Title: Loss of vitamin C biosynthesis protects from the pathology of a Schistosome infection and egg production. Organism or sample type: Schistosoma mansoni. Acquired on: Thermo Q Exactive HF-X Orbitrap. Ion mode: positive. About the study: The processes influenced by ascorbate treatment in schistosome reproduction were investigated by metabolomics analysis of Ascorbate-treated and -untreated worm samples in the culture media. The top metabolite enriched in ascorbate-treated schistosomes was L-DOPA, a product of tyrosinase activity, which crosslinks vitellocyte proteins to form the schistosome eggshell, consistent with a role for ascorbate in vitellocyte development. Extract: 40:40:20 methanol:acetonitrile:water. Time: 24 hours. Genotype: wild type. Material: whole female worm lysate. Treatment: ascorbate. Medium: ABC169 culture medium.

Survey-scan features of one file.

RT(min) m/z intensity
2.21 792.552 3.7e5
2.21 720.551 3.1e5
2.21 173.078 2.9e5
2.21 172.134 2.2e5
2.21 119.066 1.8e5
2.21 84.507 1.5e5
2.21 215.138 1.5e5
2.21 154.086 1.2e5
2.23 155.154 2.6e5
2.25 118.079 8.4e5
2.25 118.095 7.9e5
2.25 74.097 5.2e5
2.25 725.531 3.1e5
2.25 243.684 3.1e5
2.25 137.096 1.6e5
2.27 274.273 4.7e5
2.27 168.123 4.1e5
2.27 120.092 3.3e5
2.27 755.540 2.1e5
2.27 136.075 1.8e5
2.27 438.377 1.6e5
2.27 119.152 1.5e5
2.29 763.594 3.1e5
2.29 736.575 2.3e5
2.31 90.055 1.4e6
2.31 174.148 5.5e5
2.31 793.554 2.5e5
2.31 207.123 1.6e5
2.33 121.065 1.9e5
2.35 117.102 3.3e5
2.35 546.398 3.1e5
2.35 108.057 2.1e5
2.35 751.545 2.1e5
2.35 824.613 1.9e5
2.35 485.357 1.8e5
2.37 151.096 7.3e5
2.38 376.258 1.9e5
2.38 610.183 1.7e5
2.38 820.582 1.5e5
2.40 750.541 4.7e5
